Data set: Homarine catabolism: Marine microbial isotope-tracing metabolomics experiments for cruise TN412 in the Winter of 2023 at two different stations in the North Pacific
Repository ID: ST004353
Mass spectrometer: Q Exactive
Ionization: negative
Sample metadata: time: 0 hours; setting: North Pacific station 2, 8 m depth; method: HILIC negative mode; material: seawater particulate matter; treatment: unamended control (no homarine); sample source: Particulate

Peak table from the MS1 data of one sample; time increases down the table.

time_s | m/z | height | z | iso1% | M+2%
114 | 201.113 | 8.5e4 | - | - | -
114 | 176.843 | 4.1e4 | - | - | -
114 | 108.044 | 4.1e4 | - | - | -
115 | 95.024 | 3.3e5 | - | - | -
115 | 129.091 | 2.1e5 | - | - | -
115 | 137.046 | 8.8e4 | - | - | -
115 | 139.050 | 7.6e4 | - | - | -
115 | 79.029 | 7.3e4 | - | - | -
116 | 242.176 | 2.4e5 | - | - | -
116 | 201.149 | 4.5e4 | - | - | -
116 | 124.000 | 3.9e4 | - | - | -
117 | 177.078 | 2.4e5 | - | - | -
117 | 207.012 | 2.3e5 | - | - | -
117 | 135.055 | 1.2e5 | - | - | -
117 | 123.067 | 1.1e5 | - | - | -
117 | 204.089 | 9.5e4 | - | - | -
117 | 135.044 | 7.9e4 | - | - | -
117 | 119.035 | 6.6e4 | - | - | -
117 | 230.105 | 6.1e4 | - | - | -
117 | 201.089 | 6.0e4 | - | - | -
117 | 143.035 | 5.9e4 | - | - | -
117 | 178.062 | 5.5e4 | - | - | -
117 | 311.169 | 3.9e4 | - | - | -
118 | 171.067 | 3.7e5 | - | - | -
118 | 134.035 | 3.7e5 | - | - | -
118 | 110.035 | 3.7e5 | - | - | -
118 | 157.051 | 3.5e5 | 1 | 10 | -
118 | 124.051 | 3.3e5 | - | - | -
118 | 186.078 | 3.0e5 | - | - | -
118 | 138.066 | 2.9e5 | - | - | -
118 | 146.071 | 2.6e5 | - | - | -
118 | 96.056 | 2.6e5 | - | - | -
118 | 175.062 | 2.4e5 | - | - | -
118 | 162.066 | 2.4e5 | - | - | -
118 | 108.056 | 2.3e5 | - | - | -
118 | 173.083 | 2.2e5 | - | - | -
118 | 172.062 | 2.1e5 | - | - | -
118 | 67.029 | 2.1e5 | - | - | -
118 | 171.102 | 2.0e5 | - | - | -
118 | 135.067 | 1.9e5 | - | - | -
118 | 198.078 | 1.8e5 | - | - | -
118 | 116.024 | 1.7e5 | - | - | -
118 | 134.071 | 1.6e5 | - | - | -
118 | 161.082 | 1.5e5 | - | - | -
118 | 165.077 | 1.5e5 | - | - | -
118 | 133.040 | 1.4e5 | - | - | -
118 | 202.073 | 1.4e5 | - | - | -
118 | 174.078 | 1.3e5 | - | - | -
118 | 125.035 | 1.3e5 | - | - | -
118 | 200.094 | 1.2e5 | - | - | -
118 | 164.082 | 1.2e5 | - | - | -
118 | 160.062 | 1.0e5 | - | - | -
118 | 94.040 | 1.0e5 | - | - | -
118 | 174.067 | 9.7e4 | - | - | -
118 | 158.046 | 9.4e4 | - | - | -
118 | 203.093 | 9.0e4 | - | - | -
118 | 188.057 | 8.4e4 | - | - | -
118 | 127.050 | 8.4e4 | - | - | -
118 | 199.073 | 7.8e4 | - | - | -
118 | 196.062 | 7.6e4 | - | - | -
118 | 149.082 | 6.4e4 | - | - | -
118 | 211.073 | 6.1e4 | - | - | -
118 | 179.057 | 5.7e4 | - | - | -
118 | 223.073 | 5.3e4 | - | - | -
118 | 164.046 | 5.3e4 | - | - | -
118 | 193.073 | 5.0e4 | - | - | -
118 | 72.992 | 5.0e4 | - | - | -
118 | 159.030 | 4.2e4 | - | - | -
118 | 158.035 | 4.1e4 | - | - | -
118 | 189.089 | 4.0e4 | - | - | -
119 | 89.013 | 1.7e5 | - | - | -
119 | 112.984 | 6.9e4 | - | - | -
120 | 162.078 | 1.4e5 | - | - | -
120 | 176.082 | 6.5e4 | - | - | -
120 | 146.046 | 5.8e4 | - | - | -
120 | 115.050 | 4.3e4 | - | - | -
120 | 176.094 | 4.0e4 | - | - | -
120 | 187.098 | 3.9e4 | - | - | -
121 | 108.019 | 1.8e5 | - | - | -
121 | 84.044 | 1.2e5 | - | - | -
121 | 88.039 | 1.1e5 | - | - | -
121 | 107.037 | 1.1e5 | - | - | -
121 | 227.092 | 8.5e4 | - | - | -
121 | 142.040 | 7.3e4 | - | - | -
121 | 61.005 | 6.3e4 | - | - | -
121 | 76.003 | 6.0e4 | - | - | -
121 | 218.105 | 4.5e4 | - | - | -
121 | 171.138 | 4.4e4 | - | - | -
121 | 78.918 | 4.4e4 | - | - | -
122 | 246.930 | 3.9e4 | - | - | -
123 | 179.034 | 9.6e4 | - | - | -
123 | 93.028 | 5.5e4 | - | - | -
124 | 161.046 | 1.3e5 | - | - | -
124 | 96.044 | 5.8e4 | - | - | -
124 | 166.062 | 5.6e4 | - | - | -
124 | 224.985 | 1.7e5 | - | - | -
124 | 300.182 | 1.3e5 | - | - | -
124 | 213.089 | 8.5e4 | - | - | -
124 | 229.084 | 4.6e4 | - | - | -
124 | 197.083 | 3.8e4 | - | - | -
125 | 122.035 | 3.7e5 | - | - | -
125 | 66.008 | 3.1e5 | - | - | -
125 | 107.024 | 2.7e5 | - | - | -
125 | 61.017 | 1.9e5 | - | - | -
125 | 149.046 | 1.8e5 | - | - | -
125 | 210.059 | 1.4e5 | - | - | -
125 | 104.024 | 1.1e5 | - | - | -
125 | 154.086 | 9.5e4 | - | - | -
125 | 84.019 | 9.0e4 | - | - | -
125 | 122.071 | 7.5e4 | - | - | -
125 | 187.073 | 7.0e4 | - | - | -
125 | 137.054 | 5.1e4 | - | - | -
125 | 200.057 | 4.8e4 | - | - | -
125 | 125.071 | 4.4e4 | - | - | -
125 | 191.057 | 3.9e4 | - | - | -
125 | 272.019 | 3.8e4 | - | - | -
125 | 178.073 | 3.8e4 | - | - | -
126 | 121.040 | 1.9e5 | - | - | -
126 | 191.093 | 9.2e4 | - | - | -
126 | 199.007 | 9.1e4 | - | - | -
126 | 336.328 | 8.9e4 | - | - | -
126 | 94.003 | 6.3e4 | - | - | -
126 | 243.100 | 5.7e4 | - | - | -
126 | 151.050 | 5.3e4 | - | - | -
126 | 85.040 | 5.1e4 | - | - | -
126 | 205.072 | 4.7e4 | - | - | -
126 | 112.998 | 4.2e4 | - | - | -
126 | 211.912 | 3.8e4 | - | - | -
127 | 193.108 | 1.6e5 | - | - | -
127 | 105.055 | 1.0e5 | - | - | -
127 | 212.132 | 4.0e4 | - | - | -
128 | 180.033 | 1.3e5 | - | - | -
128 | 138.019 | 1.1e5 | - | - | -
128 | 137.023 | 1.0e5 | - | - | -
128 | 114.935 | 5.2e4 | - | - | -
129 | 129.055 | 9.7e4 | - | - | -
129 | 135.030 | 8.1e4 | - | - | -
129 | 134.059 | 5.9e4 | - | - | -
129 | 283.630 | 4.2e4 | - | - | -
131 | 171.011 | 2.3e5 | - | - | -
131 | 183.102 | 6.8e4 | - | - | -
131 | 473.283 | 5.6e4 | - | - | -
131 | 212.018 | 4.6e4 | - | - | -
132 | 305.124 | 1.1e5 | - | - | -
132 | 110.024 | 5.7e4 | - | - | -
133 | 283.264 | 4.1e5 | - | - | -
133 | 100.984 | 2.9e5 | - | - | -
133 | 92.020 | 2.7e5 | - | - | -
133 | 93.018 | 1.9e5 | - | - | -
133 | 93.000 | 1.6e5 | - | - | -
133 | 283.119 | 1.3e5 | - | - | -
133 | 239.140 | 7.4e4 | - | - | -
133 | 107.049 | 5.8e4 | - | - | -
133 | 211.277 | 4.0e4 | - | - | -
133 | 199.097 | 3.9e4 | - | - | -
134 | 213.043 | 1.9e5 | - | - | -
134 | 225.161 | 1.5e5 | - | - | -
134 | 235.121 | 1.0e5 | - | - | -
134 | 163.039 | 8.2e4 | - | - | -
134 | 187.098 | 6.0e4 | - | - | -
134 | 147.030 | 5.7e4 | - | - | -
134 | 241.072 | 5.3e4 | - | - | -
134 | 178.061 | 4.5e4 | - | - | -
134 | 172.070 | 4.2e4 | - | - | -
134 | 87.019 | 4.1e4 | - | - | -
134 | 227.105 | 4.0e4 | - | - | -
134 | 61.001 | 3.3e5 | - | - | -
134 | 131.070 | 2.8e5 | - | - | -
134 | 245.103 | 2.6e5 | - | - | -
134 | 157.086 | 1.4e5 | - | - | -
134 | 187.062 | 1.3e5 | - | - | -
134 | 190.073 | 1.1e5 | - | - | -
134 | 183.067 | 9.5e4 | - | - | -
134 | 201.077 | 9.1e4 | - | - | -
134 | 169.051 | 8.5e4 | - | - | -
134 | 169.086 | 7.7e4 | - | - | -
134 | 199.105 | 6.3e4 | - | - | -
134 | 151.039 | 5.8e4 | - | - | -
134 | 108.044 | 4.9e4 | - | - | -
134 | 128.034 | 4.2e4 | - | - | -
134 | 212.133 | 4.0e4 | - | - | -
135 | 199.061 | 1.6e5 | - | - | -
135 | 185.082 | 1.2e5 | - | - | -
135 | 143.070 | 1.2e5 | - | - | -
135 | 208.110 | 1.1e5 | - | - | -
135 | 135.970 | 8.0e4 | - | - | -
135 | 228.089 | 6.5e4 | - | - | -
135 | 159.102 | 6.2e4 | - | - | -
135 | 115.039 | 5.6e4 | - | - | -
135 | 71.013 | 5.5e4 | - | - | -
136 | 98.955 | 8.2e4 | - | - | -
136 | 95.975 | 5.7e4 | - | - | -
136 | 140.071 | 4.8e4 | - | - | -
137 | 74.993 | 3.0e5 | - | - | -
137 | 209.045 | 2.0e5 | - | - | -
137 | 265.129 | 1.7e5 | - | - | -
138 | 76.990 | 7.0e4 | - | - | -
138 | 101.023 | 5.6e4 | - | - | -
138 | 314.084 | 5.4e4 | - | - | -
139 | 61.017 | 4.0e5 | - | - | -
139 | 169.098 | 1.9e5 | - | - | -
139 | 214.080 | 1.5e5 | - | - | -
139 | 90.970 | 1.3e5 | - | - | -
140 | 246.930 | 8.2e4 | - | - | -
140 | 312.902 | 4.7e4 | - | - | -
141 | 157.011 | 4.2e4 | - | - | -
142 | 214.081 | 1.2e5 | - | - | -
143 | 87.044 | 3.0e5 | - | - | -
143 | 134.046 | 4.2e4 | - | - | -
143 | 79.956 | 3.8e4 | - | - | -
144 | 89.023 | 5.3e4 | - | - | -
144 | 71.013 | 4.7e4 | - | - | -
145 | 188.057 | 5.7e4 | - | - | -
145 | 94.004 | 5.2e4 | - | - | -
145 | 117.019 | 5.1e4 | - | - | -
145 | 76.003 | 4.3e4 | - | - | -
146 | 100.984 | 2.1e5 | - | - | -
146 | 90.970 | 9.9e4 | - | - | -
146 | 61.004 | 5.7e4 | - | - | -
146 | 75.993 | 4.8e4 | - | - | -
146 | 148.112 | 3.9e4 | - | - | -
151 | 146.024 | 4.4e4 | - | - | -
152 | 180.957 | 8.4e4 | - | - | -
152 | 93.045 | 3.9e4 | - | - | -
154 | 191.093 | 6.6e4 | - | - | -
157 | 400.868 | 5.1e4 | - | - | -
157 | 164.899 | 4.3e4 | - | - | -
158 | 61.017 | 3.7e5 | - | - | -
158 | 162.902 | 6.6e4 | - | - | -
158 | 199.073 | 4.2e4 | - | - | -
158 | 100.003 | 4.2e4 | - | - | -
159 | 61.017 | 3.5e5 | - | - | -
159 | 211.912 | 5.3e4 | - | - | -
160 | 66.008 | 3.5e5 | - | - | -
160 | 122.035 | 3.3e5 | - | - | -
160 | 159.067 | 3.2e5 | - | - | -
160 | 96.056 | 2.8e5 | - | - | -
160 | 177.078 | 2.1e5 | - | - | -
160 | 108.056 | 2.0e5 | - | - | -
160 | 149.046 | 1.9e5 | - | - | -
160 | 135.067 | 1.8e5 | - | - | -
160 | 172.062 | 1.7e5 | - | - | -
160 | 134.071 | 1.7e5 | - | - | -
160 | 76.987 | 1.6e5 | - | - | -
160 | 99.019 | 1.5e5 | - | - | -
160 | 123.067 | 1.2e5 | - | - | -
160 | 230.105 | 6.0e4 | - | - | -
160 | 188.057 | 5.7e4 | - | - | -
160 | 176.057 | 5.4e4 | - | - | -
160 | 199.062 | 5.4e4 | - | - | -
160 | 115.029 | 4.9e4 | - | - | -
160 | 110.024 | 4.8e4 | - | - | -
160 | 149.082 | 4.3e4 | - | - | -
160 | 147.030 | 4.1e4 | - | - | -
160 | 178.062 | 4.1e4 | - | - | -
161 | 94.029 | 1.3e5 | - | - | -
161 | 212.132 | 4.7e4 | - | - | -
164 | 212.236 | 3.9e4 | - | - | -
167 | 61.036 | 7.1e4 | - | - | -
168 | 115.039 | 4.9e4 | - | - | -
169 | 122.035 | 2.0e5 | - | - | -
169 | 109.010 | 8.8e4 | - | - | -
169 | 293.176 | 5.3e4 | - | - | -
169 | 154.998 | 4.1e4 | - | - | -
169 | 156.996 | 2.9e5 | - | - | -
169 | 93.033 | 2.2e5 | - | - | -
174 | 337.906 | 5.1e4 | - | - | -
176 | 61.001 | 3.2e5 | - | - | -
176 | 116.933 | 4.6e4 | - | - | -
177 | 122.035 | 3.0e5 | - | - | -
177 | 99.055 | 4.9e4 | - | - | -
177 | 97.003 | 3.9e4 | - | - | -
177 | 83.032 | 3.8e4 | - | - | -
178 | 87.008 | 4.9e4 | - | - | -
178 | 134.046 | 4.5e4 | - | - | -
178 | 72.992 | 4.3e4 | - | - | -
178 | 283.630 | 4.2e4 | - | - | -
179 | 213.073 | 1.6e5 | - | - | -
179 | 146.024 | 4.2e4 | - | - | -
180 | 121.028 | 2.2e5 | - | - | -
180 | 115.075 | 1.5e5 | - | - | -
180 | 114.935 | 9.1e4 | - | - | -
180 | 312.011 | 5.7e4 | - | - | -
180 | 164.065 | 5.4e4 | - | - | -
180 | 249.970 | 1.2e5 | - | - | -
180 | 116.034 | 3.8e4 | - | - | -
181 | 108.044 | 4.6e4 | - | - | -
181 | 272.019 | 4.2e4 | - | - | -
182 | 122.035 | 3.3e5 | - | - | -
182 | 79.029 | 1.1e5 | - | - | -
182 | 93.028 | 4.8e4 | - | - | -
182 | 251.105 | 4.5e4 | - | - | -
183 | 230.105 | 4.4e4 | - | - | -
183 | 154.061 | 4.1e4 | - | - | -
184 | 172.051 | 5.1e4 | - | - | -
184 | 66.017 | 4.8e4 | - | - | -
185 | 377.983 | 4.9e4 | - | - | -
185 | 172.070 | 4.7e4 | - | - | -
185 | 158.054 | 4.0e4 | - | - | -
186 | 61.036 | 7.2e4 | - | - | -
186 | 227.105 | 7.0e4 | - | - | -
186 | 61.004 | 5.1e4 | - | - | -
186 | 108.032 | 5.1e4 | - | - | -
186 | 215.093 | 4.0e4 | - | - | -
187 | 226.073 | 4.5e4 | - | - | -
188 | 61.115 | 1.7e5 | - | - | -
188 | 119.048 | 4.6e4 | - | - | -
188 | 152.082 | 4.1e4 | - | - | -
188 | 129.055 | 3.9e4 | - | - | -
188 | 68.024 | 3.9e4 | - | - | -
189 | 146.035 | 1.3e5 | - | - | -
189 | 196.062 | 1.0e5 | - | - | -
189 | 117.020 | 1.0e5 | - | - | -
189 | 139.050 | 8.1e4 | - | - | -
189 | 237.089 | 7.9e4 | - | - | -
189 | 166.062 | 7.6e4 | - | - | -
189 | 149.082 | 7.6e4 | - | - | -
189 | 146.046 | 6.5e4 | - | - | -
189 | 473.283 | 6.2e4 | - | - | -
189 | 197.083 | 6.2e4 | - | - | -
189 | 184.007 | 6.1e4 | - | - | -
189 | 252.100 | 5.5e4 | - | - | -
189 | 176.046 | 5.2e4 | - | - | -
189 | 132.039 | 5.2e4 | - | - | -
189 | 149.071 | 5.1e4 | - | - | -
189 | 187.098 | 4.7e4 | - | - | -
189 | 300.979 | 4.5e4 | - | - | -
190 | 61.017 | 2.9e5 | - | - | -
190 | 134.054 | 4.5e4 | - | - | -
190 | 115.003 | 3.8e4 | - | - | -
191 | 121.028 | 3.0e5 | - | - | -
191 | 125.035 | 2.3e5 | - | - | -
191 | 293.176 | 5.6e4 | - | - | -
191 | 126.030 | 4.1e4 | - | - | -
191 | 209.045 | 6.4e4 | - | - | -
191 | 178.061 | 5.4e4 | - | - | -
191 | 107.060 | 3.8e4 | - | - | -
192 | 211.912 | 4.5e4 | - | - | -
193 | 133.059 | 1.6e5 | - | - | -
193 | 200.094 | 1.6e5 | - | - | -
193 | 158.046 | 1.1e5 | - | - | -
193 | 134.059 | 8.3e4 | - | - | -
193 | 61.027 | 7.0e4 | - | - | -
193 | 150.030 | 7.0e4 | - | - | -
193 | 76.003 | 6.7e4 | - | - | -
193 | 137.054 | 6.3e4 | - | - | -
193 | 191.057 | 6.2e4 | - | - | -
193 | 155.035 | 6.0e4 | - | - | -
193 | 139.062 | 5.7e4 | - | - | -
193 | 242.105 | 4.9e4 | - | - | -
193 | 71.013 | 4.2e4 | - | - | -
194 | 66.017 | 5.6e4 | - | - | -
194 | 255.100 | 5.1e4 | - | - | -
195 | 144.019 | 3.9e4 | - | - | -
196 | 64.005 | 4.2e4 | - | - | -
198 | 86.024 | 3.7e5 | - | - | -
198 | 173.083 | 2.6e5 | - | - | -
198 | 116.024 | 2.4e5 | - | - | -
198 | 161.046 | 1.6e5 | - | - | -
198 | 119.024 | 1.4e5 | - | - | -
198 | 228.089 | 1.1e5 | - | - | -
198 | 122.071 | 1.0e5 | - | - | -
198 | 203.093 | 1.0e5 | - | - | -
198 | 100.039 | 9.7e4 | - | - | -
198 | 229.084 | 5.6e4 | - | - | -
198 | 176.046 | 5.5e4 | - | - | -
198 | 172.051 | 4.7e4 | - | - | -
198 | 117.055 | 3.9e4 | - | - | -
199 | 96.056 | 3.1e5 | - | - | -
199 | 108.056 | 2.6e5 | - | - | -
199 | 149.046 | 2.4e5 | - | - | -
199 | 135.055 | 1.8e5 | - | - | -
199 | 174.078 | 1.5e5 | - | - | -
199 | 187.062 | 1.4e5 | - | - | -
199 | 213.089 | 1.4e5 | - | - | -
199 | 216.089 | 1.3e5 | - | - | -
199 | 183.067 | 1.3e5 | - | - | -
199 | 191.093 | 1.2e5 | - | - | -
199 | 110.043 | 1.1e5 | - | - | -
199 | 200.057 | 8.5e4 | - | - | -
199 | 109.051 | 7.6e4 | - | - | -
199 | 143.035 | 7.5e4 | - | - | -
199 | 93.045 | 6.9e4 | - | - | -
199 | 137.071 | 6.7e4 | - | - | -
199 | 127.003 | 6.6e4 | - | - | -
199 | 103.029 | 6.4e4 | - | - | -
199 | 178.061 | 6.4e4 | - | - | -
199 | 226.073 | 3.9e4 | - | - | -
200 | 157.051 | 4.1e5 | 1 | 11 | -
200 | 107.024 | 3.3e5 | - | - | -
200 | 162.066 | 3.3e5 | - | - | -
200 | 144.056 | 3.1e5 | - | - | -
200 | 146.071 | 2.9e5 | - | - | -
200 | 175.062 | 2.8e5 | - | - | -
200 | 177.078 | 2.7e5 | - | - | -
200 | 172.062 | 2.7e5 | - | - | -
200 | 135.067 | 2.5e5 | - | - | -
200 | 189.078 | 2.5e5 | - | - | -
200 | 198.078 | 2.4e5 | - | - | -
200 | 121.040 | 2.3e5 | - | - | -
